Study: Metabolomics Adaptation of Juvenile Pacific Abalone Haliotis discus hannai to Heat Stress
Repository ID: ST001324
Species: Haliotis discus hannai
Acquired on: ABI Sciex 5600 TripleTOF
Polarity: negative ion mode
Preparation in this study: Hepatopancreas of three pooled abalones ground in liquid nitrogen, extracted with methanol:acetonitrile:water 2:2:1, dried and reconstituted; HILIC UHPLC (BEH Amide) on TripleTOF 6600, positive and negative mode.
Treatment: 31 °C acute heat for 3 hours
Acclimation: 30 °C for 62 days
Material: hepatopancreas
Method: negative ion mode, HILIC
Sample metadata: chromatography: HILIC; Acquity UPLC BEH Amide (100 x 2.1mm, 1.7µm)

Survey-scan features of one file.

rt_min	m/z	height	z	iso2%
1.28	299.033	1.3e3	-	-
1.29	221.092	4.0e3	-	-
1.29	283.132	3.0e3	-	-
1.29	743.525	1.5e3	1	-
1.29	86.003	1.4e3	-	-
1.30	305.191	1.4e4	-	-
1.30	297.036	9.6e3	-	-
1.30	138.977	2.2e3	-	-
1.30	359.240	2.1e3	-	-
1.30	515.351	1.6e3	-	-
1.30	252.030	1.4e3	-	-
1.32	287.179	1.2e4	-	-
1.32	288.171	3.7e3	-	-
1.32	722.545	2.3e3	-	-
1.32	609.243	2.1e3	-	-
1.32	345.187	1.9e3	-	-
1.32	262.085	1.4e3	-	-
1.32	261.030	1.4e3	-	-
1.33	176.022	4.2e3	-	-
1.33	327.306	3.4e3	-	-
1.33	444.191	3.2e3	1	-
1.33	266.046	2.4e3	-	-
1.33	258.158	2.0e3	-	-
1.33	295.205	1.5e3	-	-
1.33	64.973	1.4e3	-	-
1.34	349.219	6.6e3	-	-
1.34	183.014	5.0e3	-	-
1.34	369.246	2.6e3	-	-
1.34	171.005	2.2e3	-	-
1.34	395.079	2.2e3	-	-
1.34	300.051	2.1e3	-	-
1.34	290.198	2.0e3	-	-
1.35	191.022	1.3e4	-	-
1.35	318.973	9.9e3	1	-
1.35	250.051	4.2e3	-	-
1.35	137.033	2.9e3	-	-
1.35	340.220	2.2e3	-	-
1.35	75.012	2.1e3	-	-
1.35	111.013	1.9e3	-	-
1.35	332.181	1.9e3	-	-
1.35	367.263	1.5e3	-	-
1.35	452.205	1.4e3	-	-
1.35	280.118	1.3e3	-	-
1.36	316.975	1.0e4	-	-
1.36	153.099	8.2e3	-	-
1.36	73.032	5.6e3	-	-
1.36	319.149	2.7e3	-	-
1.36	214.157	1.7e3	-	-
1.36	202.060	1.4e3	-	-
1.37	243.207	3.3e3	1	-
1.37	241.013	2.4e3	-	-
1.39	115.082	1.1e4	-	-
1.39	273.069	6.6e3	-	-
1.39	372.166	2.5e3	-	-
1.39	296.022	1.9e3	-	-
1.40	180.005	1.3e4	1	7
1.40	158.068	7.7e3	-	-
1.40	83.017	5.4e3	-	-
1.40	144.052	5.1e3	-	-
1.40	171.147	4.7e3	-	-
1.40	212.113	3.5e3	-	-
1.40	251.046	2.9e3	-	-
1.40	490.358	2.7e3	1	-
1.40	302.095	2.6e3	-	-
1.40	476.300	2.2e3	1	-
1.40	285.017	2.1e3	-	-
1.40	363.199	1.7e3	-	-
1.40	515.352	1.7e3	-	-
1.40	246.971	1.7e3	-	-
1.40	510.336	1.5e3	-	-
1.41	268.954	1.1e4	-	-
1.41	366.213	5.3e3	-	-
1.41	451.220	4.9e3	-	-
1.41	284.281	4.7e3	-	-
1.41	175.081	3.6e3	-	-
1.41	234.997	3.0e3	-	-
1.41	286.965	2.7e3	-	-
1.41	118.035	1.7e3	-	-
1.41	434.280	1.5e3	-	-
1.41	332.210	1.5e3	-	-
1.41	277.229	1.4e3	-	-
1.42	157.130	9.3e3	-	-
1.42	487.329	3.9e3	1	43
1.42	589.270	3.0e3	-	-
1.42	149.009	3.0e3	-	-
1.42	382.984	2.4e3	-	-
1.42	119.022	2.2e3	-	-
1.42	252.031	1.6e3	-	-
1.42	510.339	1.5e3	-	-
1.42	187.106	1.3e3	-	-
1.44	211.144	2.0e3	-	-
1.44	290.084	1.4e3	-	-
1.45	272.073	1.1e4	-	-
1.45	203.023	8.3e3	-	-
1.45	239.008	7.2e3	-	-
1.45	240.147	5.6e3	-	-
1.45	344.972	4.2e3	-	-
1.45	607.228	3.2e3	-	-
1.45	258.995	2.4e3	-	-
1.45	185.126	2.2e3	-	-
1.45	219.055	2.1e3	-	-
1.45	449.292	1.9e3	-	-
1.45	279.043	1.9e3	-	-
1.45	176.010	1.6e3	-	-
1.45	332.090	1.5e3	-	-
1.45	448.269	1.4e3	-	-
1.45	529.250	1.3e3	-	-
1.46	548.269	9.4e3	-	-
1.46	283.168	5.1e3	-	-
1.46	346.970	4.1e3	-	-
1.46	270.024	3.8e3	-	-
1.46	396.203	2.8e3	-	-
1.46	440.232	2.2e3	-	-
1.46	133.008	2.0e3	-	-
1.46	407.336	1.7e3	-	-
1.46	209.129	1.6e3	-	-
1.46	365.288	1.5e3	-	-
1.47	116.056	3.1e3	-	-
1.47	210.017	1.7e3	-	-
1.48	157.021	4.0e3	-	-
1.48	141.996	3.0e3	-	-
1.48	160.048	2.9e3	-	-
1.48	297.039	2.6e3	-	-
1.48	293.071	1.7e3	-	-
1.48	268.058	1.7e3	-	-
1.48	423.027	1.7e3	-	-
1.50	308.998	1.2e4	-	-
1.50	327.059	6.1e3	1	-
1.50	262.051	5.2e3	-	-
1.50	274.154	3.0e3	-	-
1.50	287.014	2.7e3	-	-
1.50	220.987	2.0e3	-	-
1.50	310.995	1.6e3	-	-
1.50	667.299	1.4e3	-	-
1.51	204.043	1.5e4	-	-
1.51	349.043	7.9e3	-	-
1.51	645.316	2.7e3	1	-
1.51	551.252	1.4e3	-	-
1.51	293.067	1.4e3	-	-
1.52	316.170	6.0e3	1	31
1.52	212.015	4.5e3	-	-
1.52	719.300	4.0e3	1	30
1.52	202.028	4.0e3	-	-
1.52	258.056	3.4e3	-	-
1.52	176.066	2.3e3	-	-
1.52	191.044	2.0e3	-	-
1.52	1122.520	1.6e3	1	-
1.52	215.012	1.6e3	-	-
1.52	319.977	1.4e3	-	-
1.53	569.260	1.3e4	1	41
1.53	81.956	1.1e4	-	-
1.53	1089.555	4.8e3	1	45
1.53	215.175	4.2e3	-	-
1.53	113.948	4.1e3	-	-
1.53	489.288	3.4e3	-	-
1.53	615.385	3.2e3	1	-
1.53	247.052	3.0e3	-	-
1.53	302.154	2.8e3	-	-
1.53	352.124	2.4e3	-	-
1.53	681.330	2.0e3	1	-
1.53	114.939	1.9e3	-	-
1.53	222.018	1.8e3	-	-
1.53	278.061	1.7e3	-	-
1.53	133.998	1.6e3	-	-
1.53	552.261	1.6e3	-	-
1.53	375.053	1.5e3	-	-
1.53	291.078	1.5e3	-	-
1.53	541.250	1.4e3	-	-
1.53	631.276	1.4e3	-	-
1.54	532.273	1.5e4	-	-
1.54	1119.535	8.4e3	1	49
1.54	629.277	8.2e3	-	-
1.54	357.117	6.5e3	1	-
1.54	618.264	3.2e3	1	-
1.54	679.254	3.2e3	1	-
1.54	112.959	2.5e3	-	-
1.54	509.222	2.3e3	1	-
1.54	346.150	2.0e3	-	-
1.54	474.264	1.9e3	-	-
1.54	423.271	1.6e3	-	-
1.56	555.265	1.2e4	1	-
1.56	231.019	7.9e3	-	-
1.56	256.248	7.5e3	-	-
1.56	300.142	7.3e3	-	-
1.56	711.340	6.6e3	1	-
1.56	471.335	5.8e3	-	-
1.56	310.090	4.2e3	-	-
1.56	276.068	3.7e3	-	-
1.56	155.033	3.6e3	-	-
1.56	235.050	3.3e3	-	-
1.56	488.280	3.3e3	-	-
1.56	377.190	2.5e3	-	-
1.56	160.918	2.5e3	-	-
1.56	1171.498	2.5e3	1	-
1.56	233.035	1.8e3	-	-
1.56	637.479	1.7e3	-	-
1.56	530.256	1.7e3	-	-
1.56	298.169	1.6e3	-	-
1.56	175.027	1.5e3	-	-
1.56	1065.560	1.5e3	1	-
1.56	229.011	1.5e3	-	-
1.56	598.264	1.4e3	-	-
1.57	282.042	1.2e4	-	-
1.57	194.058	1.2e4	-	-
1.57	280.045	2.9e3	-	-
1.57	264.104	2.6e3	-	-
1.57	603.252	2.6e3	-	-
1.57	183.111	2.1e3	-	-
1.57	275.082	2.0e3	-	-
1.57	256.042	1.6e3	-	-
1.57	643.251	1.6e3	-	-
1.58	245.072	7.7e3	-	-
1.58	232.002	5.3e3	-	-
1.58	210.996	3.5e3	-	-
1.58	243.209	3.3e3	-	-
1.58	241.227	3.3e3	-	-
1.58	244.141	3.0e3	-	-
1.58	221.129	2.3e3	-	-
1.58	360.061	1.9e3	-	-
1.58	591.438	1.6e3	-	-
1.58	546.254	1.5e3	-	-
1.58	220.472	1.4e3	-	-
1.59	218.971	5.7e3	-	-
1.59	394.188	4.9e3	1	-
1.59	121.997	4.2e3	-	-
1.59	152.009	4.0e3	-	-
1.59	315.268	3.7e3	-	-
1.59	531.415	1.9e3	-	-
1.59	373.220	1.8e3	-	-
1.59	62.988	1.7e3	-	-
1.59	365.215	1.6e3	-	-
1.59	249.988	1.6e3	-	-
1.59	583.244	1.6e3	-	-
1.59	167.001	1.5e3	-	-
1.59	401.111	1.4e3	-	-
1.59	701.292	1.4e3	-	-
1.59	290.083	1.3e3	-	-
1.60	335.238	1.6e4	1	-
1.60	254.995	2.9e3	-	-
1.60	460.260	2.4e3	-	-
1.60	240.109	2.3e3	-	-
1.60	175.080	2.2e3	-	-
1.60	429.021	2.1e3	-	-
1.60	423.069	1.4e3	-	-
1.62	531.266	1.5e4	-	-
1.62	490.324	3.4e3	-	-
1.62	381.282	3.2e3	1	-
1.62	234.996	2.0e3	-	-
1.63	511.237	1.9e3	-	-
1.63	301.230	1.3e3	-	-
1.64	563.257	1.5e4	1	-
1.64	223.039	5.5e3	-	-
1.64	609.242	4.8e3	1	-
1.64	199.180	3.9e3	-	-
1.64	604.260	3.9e3	1	-
1.64	239.140	3.7e3	-	-
1.64	207.963	3.6e3	-	-
1.64	286.965	3.0e3	-	-
1.64	332.075	2.8e3	-	-
1.64	165.048	2.4e3	-	-
1.64	127.046	2.4e3	-	-
1.64	122.607	2.2e3	-	-
1.64	269.261	2.0e3	-	-
1.64	185.163	1.7e3	-	-
1.64	566.277	1.6e3	-	-
1.64	375.232	1.6e3	-	-
1.64	492.250	1.5e3	-	-
1.65	296.096	1.4e4	-	-
1.65	126.910	1.3e4	-	-
1.65	379.267	1.2e4	1	-
1.65	99.930	8.7e3	-	-
1.65	391.156	7.1e3	1	-
1.65	219.970	5.3e3	-	-
1.65	166.058	5.2e3	-	-
1.65	374.145	4.5e3	-	-
1.65	313.253	4.3e3	-	-
1.65	250.033	3.8e3	-	-
1.65	1175.523	2.9e3	-	-
1.65	228.007	2.7e3	-	-
1.65	140.016	2.0e3	-	-
1.65	317.227	2.0e3	-	-
1.65	462.278	1.6e3	-	-
1.65	318.070	1.4e3	-	-
1.65	384.164	1.3e3	-	-
1.66	219.019	1.3e4	-	-
1.66	316.215	5.3e3	-	-
1.66	356.121	5.0e3	-	-
1.66	528.299	4.6e3	-	-
1.66	115.045	3.5e3	-	-
1.66	601.241	2.6e3	-	-
1.68	227.115	1.0e4	-	-
1.68	171.110	9.1e3	-	-
1.68	162.029	3.9e3	-	-
1.68	577.339	1.5e3	-	-
1.68	343.168	1.3e3	-	-
1.69	301.118	8.5e3	-	-
1.69	439.140	7.2e3	2	-
1.69	163.047	4.6e3	-	-
1.69	395.132	3.0e3	-	-
1.69	207.026	2.8e3	-	-
1.69	406.103	2.6e3	1	-
1.69	1174.512	2.5e3	-	-
1.69	451.218	2.2e3	-	-
1.69	283.046	1.8e3	-	-
1.69	490.360	1.8e3	-	-
1.69	305.059	1.4e3	-	-
1.69	155.078	1.4e3	-	-
1.70	226.130	5.2e3	-	-
1.70	439.271	4.0e3	1	-
1.70	557.243	3.4e3	1	-
1.70	238.051	3.3e3	-	-
1.70	1121.519	3.1e3	1	44
1.70	272.036	2.9e3	-	-
1.70	189.006	2.8e3	-	-
1.70	223.143	2.7e3	-	-
1.70	611.458	2.6e3	-	-
1.70	571.245	2.2e3	-	-
1.70	328.166	2.1e3	-	-
1.70	365.084	2.1e3	-	-
1.70	619.245	1.8e3	1	-
1.70	612.466	1.8e3	-	-
1.70	567.252	1.8e3	-	-
1.70	542.315	1.7e3	-	-
1.70	464.251	1.7e3	-	-
1.70	126.044	1.5e3	-	-
1.70	422.998	1.5e3	-	-
1.70	423.225	1.4e3	-	-
1.70	670.224	1.3e3	-	-
1.71	387.078	1.0e4	1	9
1.71	260.047	8.5e3	-	-
1.71	326.086	6.3e3	-	-
1.71	602.246	5.7e3	-	-
1.71	135.051	4.1e3	-	-
1.71	509.224	2.8e3	1	-
1.71	251.029	2.5e3	-	-
1.71	551.250	1.6e3	-	-
1.71	369.199	1.4e3	-	-
1.71	134.900	1.3e3	-	-
1.71	303.026	1.3e3	-	-
1.71	278.861	1.3e3	-	-
1.73	1171.498	8.7e3	1	43
1.73	607.227	6.0e3	1	-
1.73	526.285	5.1e3	1	-
1.73	246.066	5.0e3	-	-
1.73	1175.501	3.9e3	1	38
1.73	364.146	2.4e3	-	-
1.73	118.035	1.8e3	-	-
1.74	232.051	9.1e3	-	-
1.74	304.148	8.1e3	-	-
1.74	483.298	7.7e3	1	-
1.74	252.030	4.5e3	-	-
1.74	135.977	4.0e3	-	-
1.74	271.220	3.9e3	1	-
1.74	285.043	2.0e3	-	-
1.74	458.241	2.0e3	1	-
1.74	613.477	1.6e3	-	-
1.74	103.007	1.6e3	-	-
1.74	731.218	1.3e3	-	-
1.75	295.054	1.0e4	-	-
1.75	327.197	5.4e3	-	-
1.75	357.281	4.4e3	1	-
1.75	323.201	3.5e3	-	-
1.75	319.244	3.5e3	-	-
1.75	194.022	2.6e3	-	-
1.75	406.099	2.6e3	-	-
1.75	550.281	1.9e3	-	-
1.75	540.299	1.9e3	-	-
1.75	288.170	1.4e3	-	-
1.75	397.189	1.3e3	-	-
1.75	645.231	1.3e3	-	-
1.76	491.304	7.3e3	-	-
1.76	548.269	6.6e3	-	-
1.76	292.100	3.7e3	-	-
1.76	274.089	2.2e3	-	-
1.76	309.037	1.5e3	-	-
1.76	359.238	1.4e3	-	-
1.76	596.286	1.3e3	-	-
1.77	367.266	5.9e3	1	-
1.77	428.271	3.2e3	1	-
1.77	377.251	1.5e3	-	-
1.77	324.204	1.5e3	-	-
1.79	293.190	1.2e4	-	-
1.79	121.035	1.2e4	-	-
1.79	379.085	1.1e4	1	-
1.79	75.965	8.6e3	-	-
1.79	145.093	6.2e3	-	-
1.79	195.017	4.8e3	-	-
1.79	174.050	4.7e3	-	-
1.79	385.278	3.7e3	-	-
1.79	420.205	3.6e3	-	-
1.79	617.238	2.8e3	1	-
1.79	452.356	2.7e3	-	-
1.79	237.124	2.6e3	-	-
1.79	307.207	2.5e3	-	-
1.79	270.195	2.5e3	-	-
1.79	287.177	2.3e3	-	-
1.79	257.188	2.3e3	-	-
1.79	146.031	2.3e3	-	-
1.79	77.973	2.3e3	-	-
1.79	296.057	2.3e3	-	-
